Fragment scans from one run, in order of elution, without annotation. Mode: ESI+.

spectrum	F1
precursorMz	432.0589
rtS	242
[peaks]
430.003[32]|415.041[89]|299.992[67]|281.022[107]|147.002[44]|136.029[30]|135.024[339]|128.999[80]
120.037[145]|119.036[999]|110.995[36]|108.045[32]|107.040[107]|84.992[31]
END

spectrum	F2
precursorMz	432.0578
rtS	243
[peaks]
416.047[55]|415.040[134]|281.025[157]|280.987[31]|146.999[46]|135.024[507]|129.003[81]|125.025[24]
120.039[90]|119.035[999]|107.041[114]|84.989[35]|83.014[24]|80.999[35]
END

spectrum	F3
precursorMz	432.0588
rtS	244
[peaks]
416.039[58]|415.047[147]|353.345[46]|345.942[60]|318.992[57]|281.022[194]|146.999[88]|136.028[80]
135.026[272]|120.031[77]|119.036[999]|119.011[61]|107.041[165]|101.015[50]
END

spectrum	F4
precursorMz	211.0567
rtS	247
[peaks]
211.058[999]|195.989[33]|192.040[20]|192.011[17]|184.078[22]|183.076[63]|155.016[24]|154.013[54]
149.021[18]|138.074[20]|115.047[18]|98.017[26]|98.001[32]|86.060[120]
END

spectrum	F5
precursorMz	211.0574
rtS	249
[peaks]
211.058[999]|194.039[38]|185.091[42]|183.073[59]|167.086[29]|164.042[30]|155.098[43]|154.009[104]
143.934[30]|138.071[91]|114.048[28]|114.011[26]|98.019[83]|86.061[173]
END

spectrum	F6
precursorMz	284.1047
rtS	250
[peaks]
269.043[95]|247.846[102]|226.040[106]|214.934[106]|212.030[95]|176.047[136]|162.037[102]|144.022[95]
135.065[159]|132.046[999]|127.024[106]|97.953[91]|97.024[98]|86.061[488]
END

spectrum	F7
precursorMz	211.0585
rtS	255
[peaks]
211.057[999]|195.052[19]|193.005[19]|183.077[96]|168.005[35]|166.053[24]|154.009[74]|149.011[20]
138.072[63]|132.898[20]|114.040[25]|98.060[21]|98.020[71]|86.060[192]
END

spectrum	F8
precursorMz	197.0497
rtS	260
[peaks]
197.049[999]|190.929[22]|173.075[25]|172.883[18]|169.066[104]|154.012[59]|153.004[26]|141.082[38]
137.078[23]|124.063[41]|120.032[27]|117.006[26]|99.024[21]|91.024[24]
END

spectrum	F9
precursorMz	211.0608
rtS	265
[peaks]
211.061[999]|194.008[12]|183.943[14]|183.076[123]|168.039[13]|155.092[29]|154.012[36]|138.076[15]
130.053[20]|127.036[15]|125.941[15]|115.050[12]|98.020[39]|86.060[126]
END

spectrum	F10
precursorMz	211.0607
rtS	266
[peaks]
211.061[999]|183.077[31]|173.925[17]|156.071[23]|155.092[23]|154.015[20]|152.050[20]|138.070[17]
125.995[26]|114.047[57]|108.016[18]|98.022[122]|97.026[17]|86.062[145]
END

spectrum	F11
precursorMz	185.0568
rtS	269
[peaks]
185.056[999]|182.015[141]|172.997[97]|161.952[260]|160.998[90]|152.005[130]|148.904[234]|137.017[94]
127.925[108]|119.867[90]|117.932[166]|112.066[97]|110.062[87]|86.065[184]
END

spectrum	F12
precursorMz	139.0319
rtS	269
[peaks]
139.033[999]|122.030[86]|121.030[278]|120.999[108]|119.994[71]|109.035[105]|83.050[62]
END

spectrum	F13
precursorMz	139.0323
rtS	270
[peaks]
139.033[999]|133.921[60]|131.922[80]|122.032[163]|121.023[266]|120.992[66]|120.949[86]|120.024[66]
96.029[80]|95.032[103]
END

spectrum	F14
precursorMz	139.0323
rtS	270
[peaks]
139.032[999]|133.015[67]|131.887[59]|122.047[73]|121.028[329]|120.988[73]|116.926[57]|115.956[51]
115.922[81]|112.025[46]|110.020[67]|97.952[54]|97.035[65]
END

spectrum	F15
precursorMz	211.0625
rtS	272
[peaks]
211.062[999]|183.080[108]|156.994[29]|152.931[26]|138.069[33]|127.037[22]|113.975[23]|98.019[47]
97.990[23]|87.070[24]|87.057[24]|86.063[230]|84.929[27]|84.009[24]
END

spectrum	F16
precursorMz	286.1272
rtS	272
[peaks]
286.130[41]|269.711[39]|256.033[46]|203.030[36]|178.062[84]|155.084[147]|137.084[34]|133.054[74]
132.051[999]|131.012[39]|111.025[37]|110.031[81]|86.063[581]|85.067[36]
END

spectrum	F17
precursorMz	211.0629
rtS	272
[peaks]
211.063[999]|190.001[48]|184.096[52]|183.076[41]|154.020[174]|153.008[38]|149.886[39]|138.074[38]
115.027[38]|114.042[39]|104.992[35]|98.024[96]|86.062[176]|83.054[44]
END

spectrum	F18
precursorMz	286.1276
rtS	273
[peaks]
284.038[46]|262.817[38]|251.047[38]|243.047[40]|238.993[39]|206.043[34]|194.804[37]|155.083[118]
133.056[55]|132.049[999]|116.026[114]|86.062[722]|85.067[117]|81.037[55]
END

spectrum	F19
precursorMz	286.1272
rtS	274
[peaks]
259.113[92]|251.056[67]|229.988[54]|223.071[132]|163.981[49]|155.082[305]|134.066[47]|132.106[79]
132.051[999]|116.026[215]|86.062[849]|81.036[47]|81.015[50]|74.899[52]
END

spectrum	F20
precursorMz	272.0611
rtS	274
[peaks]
272.058[999]|237.129[141]|226.067[308]|209.037[108]|206.937[78]|191.029[85]|177.002[108]|170.030[230]
169.929[89]|169.911[111]|159.870[82]|157.027[349]|140.899[137]|131.035[126]
END

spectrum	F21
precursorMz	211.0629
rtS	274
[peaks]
211.062[999]|183.079[103]|154.016[66]|153.972[35]|153.038[19]|151.006[25]|139.080[20]|138.074[35]
127.039[40]|124.024[18]|115.957[33]|114.048[51]|98.022[115]|86.065[79]
END

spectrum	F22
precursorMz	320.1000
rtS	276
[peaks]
274.083[190]|272.853[104]|270.985[129]|244.039[118]|228.821[97]|192.923[147]|167.024[301]|166.022[999]
140.000[93]|136.998[129]|131.008[107]|120.037[927]|120.004[118]|85.007[161]
END

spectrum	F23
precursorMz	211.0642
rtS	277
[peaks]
211.064[999]|205.964[30]|194.047[35]|184.086[34]|183.081[40]|155.096[36]|154.012[51]|139.080[40]
138.074[48]|114.044[42]|99.028[38]|98.023[49]|86.062[164]|84.909[30]
END

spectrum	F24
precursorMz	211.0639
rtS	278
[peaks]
211.064[999]|174.975[19]|167.059[29]|166.999[31]|155.077[29]|154.016[24]|136.047[18]|126.019[19]
125.991[22]|121.027[18]|114.044[20]|98.022[96]|87.065[17]|86.063[202]
END

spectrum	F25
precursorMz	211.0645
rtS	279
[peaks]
211.064[999]|194.006[31]|183.077[126]|181.929[26]|169.854[34]|164.965[35]|155.094[31]|154.018[60]
152.963[20]|138.083[38]|114.044[76]|98.022[96]|86.940[32]|86.062[178]
END

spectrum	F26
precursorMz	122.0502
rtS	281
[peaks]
122.051[240]|113.924[18]|106.033[68]|105.030[999]|104.983[21]|103.015[50]|98.954[21]|97.983[20]
96.956[12]|79.024[73]
END

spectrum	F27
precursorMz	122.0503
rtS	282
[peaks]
122.050[295]|117.915[15]|106.033[121]|105.030[999]|105.004[25]|103.015[29]|95.013[15]|83.028[13]
81.000[22]|79.014[17]
END

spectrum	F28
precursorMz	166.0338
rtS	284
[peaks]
166.034[668]|147.038[130]|140.990[146]|139.072[186]|135.039[221]|130.993[181]|124.073[241]|124.042[999]
123.046[141]|107.020[161]|97.954[130]|89.866[141]|84.927[115]|84.911[130]
END

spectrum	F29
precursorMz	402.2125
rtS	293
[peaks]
402.213[742]|370.362[13]|369.368[15]|368.938[15]|294.856[13]|285.168[16]|284.164[200]|283.160[999]
255.995[13]|219.052[14]|188.853[13]|161.949[17]|135.070[29]|87.012[13]
END

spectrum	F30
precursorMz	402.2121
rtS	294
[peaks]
402.213[999]|362.010[14]|361.985[20]|357.884[12]|285.165[24]|284.790[14]|284.164[151]|283.161[973]
283.120[39]|282.781[17]|197.073[12]|167.933[13]|83.059[13]|82.993[14]
END

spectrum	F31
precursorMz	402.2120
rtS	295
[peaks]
402.212[999]|371.888[11]|358.919[12]|356.800[12]|299.943[12]|285.172[19]|284.165[143]|283.161[889]
226.848[11]|211.065[13]|202.984[14]|146.959[12]|120.039[21]|87.012[11]
END

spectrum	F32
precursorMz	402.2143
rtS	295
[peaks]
402.213[981]|358.221[19]|348.088[27]|339.065[24]|284.162[156]|283.161[999]|196.907[21]|169.033[19]
165.939[24]|154.995[29]|122.055[29]|111.038[18]|85.068[19]|76.907[24]
END

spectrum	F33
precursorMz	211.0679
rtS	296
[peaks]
211.068[999]|201.990[25]|188.919[33]|183.081[100]|170.022[33]|168.038[32]|166.065[26]|152.063[33]
138.079[28]|121.961[33]|114.050[47]|98.026[86]|86.066[222]|84.934[31]
END

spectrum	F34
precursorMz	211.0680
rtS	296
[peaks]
211.068[999]|194.043[31]|187.003[24]|183.082[58]|168.017[29]|167.092[23]|155.099[39]|154.017[106]
138.076[38]|129.044[24]|114.049[39]|100.061[37]|98.026[83]|86.065[173]
END

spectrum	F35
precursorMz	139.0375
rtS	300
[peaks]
139.038[999]|126.929[85]|122.020[56]|121.031[272]|111.052[117]|108.029[85]|105.031[71]|99.999[88]
END

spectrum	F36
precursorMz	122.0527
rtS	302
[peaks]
122.054[283]|118.924[11]|107.018[12]|106.036[68]|105.093[13]|105.032[999]|104.983[13]|104.952[14]
98.941[12]|95.015[19]|79.028[22]|79.014[15]
END

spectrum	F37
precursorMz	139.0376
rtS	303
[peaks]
139.037[999]|133.943[130]|121.037[238]|121.022[156]|116.928[85]|116.885[78]|108.029[97]|97.031[71]
80.021[85]
END

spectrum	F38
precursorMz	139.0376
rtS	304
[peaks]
139.038[999]|121.027[176]|119.999[91]|110.022[69]|100.001[78]|98.948[62]|96.993[85]|96.909[62]
96.036[65]
END

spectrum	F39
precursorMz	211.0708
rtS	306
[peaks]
211.072[999]|183.087[118]|168.017[34]|155.027[42]|154.916[37]|154.021[162]|138.079[105]|127.055[31]
114.049[100]|98.038[60]|98.027[66]|86.066[264]|84.998[30]|84.049[33]
END

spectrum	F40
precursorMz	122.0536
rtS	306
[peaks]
122.053[177]|106.036[102]|105.143[23]|105.032[999]|104.031[17]|103.018[23]|83.031[13]
END

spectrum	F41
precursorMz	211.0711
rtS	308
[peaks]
211.071[999]|200.009[20]|183.084[68]|155.098[15]|154.018[34]|151.045[14]|138.078[30]|124.957[19]
114.050[24]|98.025[101]|97.956[14]|97.023[17]|86.065[111]|82.036[17]
END

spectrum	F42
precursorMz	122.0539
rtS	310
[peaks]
122.053[214]|116.937[36]|116.082[11]|107.040[23]|107.025[16]|106.036[98]|105.033[999]|103.019[22]
93.993[21]|93.921[21]|90.866[40]|79.028[31]|79.011[15]
END

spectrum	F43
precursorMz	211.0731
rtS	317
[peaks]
211.074[999]|183.094[32]|181.033[46]|166.063[34]|155.103[55]|154.023[43]|138.082[62]|114.054[41]
98.028[123]|86.066[78]
END

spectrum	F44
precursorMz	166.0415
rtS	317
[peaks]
166.044[999]|147.071[86]|142.991[97]|137.938[129]|136.041[80]|129.023[74]|125.036[109]|124.045[796]
123.053[72]|123.019[77]|107.961[77]|107.024[77]|84.930[166]|84.012[74]
END

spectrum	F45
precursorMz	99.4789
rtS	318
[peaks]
97.974[448]|97.113[482]|96.977[999]|86.971[190]
END

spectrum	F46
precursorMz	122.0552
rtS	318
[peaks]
122.056[353]|106.035[88]|105.035[999]|103.018[71]|97.967[22]|79.028[59]|77.013[24]
END

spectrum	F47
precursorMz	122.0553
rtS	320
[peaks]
122.055[294]|118.978[27]|106.977[28]|106.038[48]|105.035[999]|103.020[28]|93.927[22]|93.036[47]
END

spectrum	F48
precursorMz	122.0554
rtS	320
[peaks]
122.055[348]|106.038[129]|105.033[999]|103.021[90]|97.986[19]|83.032[21]|81.016[21]|80.029[24]
79.029[59]
END

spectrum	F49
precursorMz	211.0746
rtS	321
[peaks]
211.073[999]|191.048[31]|183.088[92]|155.106[47]|154.887[26]|138.057[26]|124.050[27]|114.050[95]
99.048[26]|99.026[28]|98.027[71]|97.961[28]|86.102[30]|86.067[149]
END

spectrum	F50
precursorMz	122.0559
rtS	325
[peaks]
122.055[332]|112.932[29]|111.980[44]|106.038[50]|105.035[999]|105.004[31]|82.036[27]|79.029[36]
END

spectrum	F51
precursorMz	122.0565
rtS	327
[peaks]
122.054[189]|116.937[19]|112.933[19]|107.990[21]|107.023[31]|106.035[66]|105.034[999]|103.020[36]
97.964[26]|95.013[13]|94.035[16]|79.029[38]
END

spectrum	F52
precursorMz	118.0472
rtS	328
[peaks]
118.046[999]|112.931[77]|112.906[48]|100.008[75]|96.995[24]|94.914[90]|77.904[35]
END

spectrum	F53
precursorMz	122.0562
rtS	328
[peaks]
122.056[213]|106.964[15]|106.041[15]|105.035[999]|105.007[24]|103.022[15]|79.029[41]|77.013[37]
END

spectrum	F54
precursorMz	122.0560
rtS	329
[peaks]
122.055[220]|110.980[21]|107.018[16]|106.040[41]|105.035[999]|103.022[15]|98.958[16]|79.026[49]
END

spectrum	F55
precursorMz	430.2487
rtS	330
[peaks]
430.252[975]|326.693[18]|312.196[203]|311.194[999]|311.134[32]|213.056[15]|176.956[15]|155.052[15]
120.026[29]|102.023[16]|98.066[18]|97.073[16]|95.054[15]|83.057[18]
END

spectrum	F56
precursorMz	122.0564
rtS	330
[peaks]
122.056[314]|106.040[85]|105.035[999]|103.014[24]|98.900[21]|96.999[23]|95.017[29]|81.023[38]
79.029[86]
END

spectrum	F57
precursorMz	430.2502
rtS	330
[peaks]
430.251[999]|380.053[10]|340.025[9]|315.062[21]|313.194[15]|312.197[141]|311.195[831]|297.200[9]
233.049[12]|226.895[10]|191.954[11]|111.082[15]|97.071[11]|85.073[11]
END

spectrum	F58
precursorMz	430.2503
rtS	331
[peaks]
430.251[999]|351.735[12]|334.679[13]|313.204[15]|312.194[210]|311.310[13]|311.195[986]|311.139[29]
294.781[12]|226.891[11]|178.941[12]|142.900[12]|84.052[12]|81.044[18]
END

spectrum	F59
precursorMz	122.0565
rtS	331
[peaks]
122.056[156]|107.992[21]|106.039[94]|105.035[999]|105.013[27]|103.021[63]
END

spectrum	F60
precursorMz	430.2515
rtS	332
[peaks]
430.252[999]|406.438[15]|326.817[15]|313.201[17]|312.198[228]|312.157[13]|311.195[994]|229.095[15]
154.898[17]|110.034[16]|85.078[14]|83.057[17]|81.044[16]|80.921[14]
END

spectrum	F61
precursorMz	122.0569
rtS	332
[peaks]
122.056[277]|106.037[19]|105.035[999]|103.023[71]|81.007[29]|79.028[98]
END

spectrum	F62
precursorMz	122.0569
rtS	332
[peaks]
122.058[335]|106.038[48]|106.014[12]|105.036[999]|103.022[24]|101.924[18]|98.909[19]|97.984[20]
79.029[32]
END

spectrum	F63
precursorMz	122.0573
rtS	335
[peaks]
122.057[144]|106.971[20]|106.039[35]|105.036[999]|105.006[28]|103.020[13]|98.872[14]|83.034[18]
79.030[28]
END

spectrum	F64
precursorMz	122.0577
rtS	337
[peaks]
122.058[434]|116.936[26]|106.037[51]|105.037[999]|105.008[24]|103.018[20]
END

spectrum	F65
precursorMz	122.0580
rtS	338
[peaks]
122.057[119]|106.041[49]|105.036[999]|104.997[17]|103.023[12]|79.029[35]
END

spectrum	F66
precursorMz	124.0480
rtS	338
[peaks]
124.049[999]|107.028[16]|106.039[100]|104.024[16]|103.025[23]|100.995[31]|100.923[18]|95.020[15]
89.913[10]|84.087[11]|83.040[20]|80.032[13]|79.030[15]
END

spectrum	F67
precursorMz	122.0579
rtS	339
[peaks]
122.058[174]|119.012[19]|106.991[29]|106.042[80]|105.037[999]|103.012[13]|99.910[10]|95.018[17]
82.035[13]|79.029[14]
END

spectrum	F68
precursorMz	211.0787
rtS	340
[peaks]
211.079[999]|183.093[145]|169.045[33]|168.027[51]|155.104[17]|154.026[44]|142.059[25]|138.083[33]
132.998[19]|127.040[27]|120.958[20]|114.058[38]|99.032[18]|86.068[224]
END

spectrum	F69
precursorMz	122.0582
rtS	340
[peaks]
122.060[171]|116.935[18]|111.028[20]|106.039[34]|105.037[999]|105.006[16]|95.010[27]
END

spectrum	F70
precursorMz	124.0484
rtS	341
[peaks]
124.048[999]|106.041[92]|84.054[35]|82.917[22]
END

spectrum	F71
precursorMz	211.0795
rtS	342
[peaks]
211.079[999]|194.025[32]|192.985[26]|183.088[35]|168.029[36]|166.066[28]|164.029[28]|155.034[29]
140.075[31]|137.029[31]|98.056[32]|98.029[88]|90.948[35]|86.070[321]
END

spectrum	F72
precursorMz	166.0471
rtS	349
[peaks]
166.049[999]|161.957[67]|143.954[57]|139.080[65]|139.049[46]|137.922[54]|125.948[46]|125.929[51]
125.042[135]|124.050[808]|120.035[48]|84.937[180]
END

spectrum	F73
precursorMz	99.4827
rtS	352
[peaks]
97.976[42]|96.981[999]|87.997[132]|87.976[180]|74.918[76]
END

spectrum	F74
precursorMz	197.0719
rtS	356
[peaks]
197.071[999]|184.030[20]|180.051[22]|173.922[17]|169.085[121]|154.024[125]|153.097[21]|153.019[19]
137.033[29]|136.046[20]|124.081[29]|113.898[26]|109.068[25]|86.078[24]
END

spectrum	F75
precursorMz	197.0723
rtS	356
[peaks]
197.072[999]|169.086[122]|154.898[77]|154.035[68]|154.015[77]|153.095[48]|153.025[50]|149.917[66]
127.043[48]|124.075[46]|123.054[64]|117.935[50]|100.047[79]|98.033[135]
END

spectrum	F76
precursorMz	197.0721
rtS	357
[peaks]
197.072[999]|170.075[45]|169.087[127]|154.032[42]|153.097[88]|152.065[67]|141.097[40]|140.896[31]
134.933[66]|131.877[42]|120.047[43]|116.941[57]|111.996[37]|98.033[72]
END

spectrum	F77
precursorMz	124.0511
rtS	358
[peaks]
124.052[999]|108.013[19]|106.043[78]|83.036[31]
END

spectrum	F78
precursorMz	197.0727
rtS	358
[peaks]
197.071[999]|192.933[100]|181.045[37]|180.044[76]|174.925[53]|173.894[37]|173.034[51]|169.087[121]
154.018[35]|153.027[57]|141.101[57]|111.039[49]|100.048[39]|98.032[37]
END

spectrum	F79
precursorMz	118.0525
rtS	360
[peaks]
118.052[999]|112.923[70]|104.910[31]|97.964[54]|96.999[54]|95.924[21]|94.920[31]|83.900[29]
76.911[49]|75.029[54]
END

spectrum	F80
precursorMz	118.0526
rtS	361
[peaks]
118.054[999]|112.918[25]|104.906[85]|95.914[30]|94.917[49]|94.902[44]|76.912[160]
END

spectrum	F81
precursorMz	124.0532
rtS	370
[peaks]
124.053[999]|106.045[134]|101.919[15]|84.038[15]|84.021[9]|83.037[54]|79.035[12]
END

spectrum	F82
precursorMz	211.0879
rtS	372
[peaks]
211.089[999]|207.835[32]|185.116[24]|183.099[41]|170.915[26]|168.906[22]|155.116[24]|154.028[25]
153.066[26]|150.010[26]|138.095[41]|114.054[25]|98.034[38]|86.073[135]
END

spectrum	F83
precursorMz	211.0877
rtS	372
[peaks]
211.087[999]|194.065[55]|193.033[26]|183.101[30]|155.928[28]|155.110[38]|155.038[28]|154.037[41]
127.051[31]|127.025[27]|114.059[79]|113.076[28]|98.035[53]|86.073[103]
END

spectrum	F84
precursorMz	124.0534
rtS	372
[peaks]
124.053[999]|116.941[29]|106.047[21]|84.042[17]|83.032[20]|79.033[27]
END

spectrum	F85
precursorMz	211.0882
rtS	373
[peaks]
211.087[999]|194.064[47]|188.050[37]|185.114[21]|183.106[28]|183.075[19]|169.939[22]|167.107[52]
155.896[21]|154.032[61]|138.089[99]|114.063[49]|98.033[109]|86.073[170]
END

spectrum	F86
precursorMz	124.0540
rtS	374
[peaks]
124.054[999]|115.933[43]|108.026[12]|107.039[11]|106.046[112]|96.024[10]|95.029[11]|83.039[15]
END

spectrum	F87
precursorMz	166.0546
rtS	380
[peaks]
166.054[778]|162.986[109]|156.958[82]|140.011[79]|126.036[88]|125.057[191]|125.038[103]|124.055[999]
122.026[106]|120.046[227]|108.034[73]|94.006[48]|84.929[73]
END

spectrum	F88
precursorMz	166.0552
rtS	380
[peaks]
166.054[999]|149.025[71]|147.899[97]|147.012[50]|137.073[80]|126.022[74]|125.038[183]|124.055[716]
124.033[35]|119.926[50]|108.018[97]|107.047[68]|84.932[53]
END

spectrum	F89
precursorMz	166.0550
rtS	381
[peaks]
166.056[999]|154.918[51]|137.985[39]|125.048[65]|125.028[50]|124.054[321]|123.059[39]|120.951[38]
120.052[58]|84.934[61]|83.037[48]
END

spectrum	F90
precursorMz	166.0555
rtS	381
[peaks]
166.055[999]|149.027[81]|148.051[138]|135.058[102]|131.020[127]|125.052[106]|125.042[88]|125.021[106]
124.054[914]|120.051[222]|93.057[92]|84.937[56]|84.021[64]|83.040[152]
END

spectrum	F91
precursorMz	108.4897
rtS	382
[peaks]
106.989[999]|97.987[563]|96.984[538]|84.983[794]
END

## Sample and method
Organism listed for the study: Escherichia coli
Mass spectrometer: maXis 4G
Extract: solid-phase extraction, methanol eluate
Material: culture supernatant
Medium: tryptic soy broth
Title: AMG Bloom Attack
Repository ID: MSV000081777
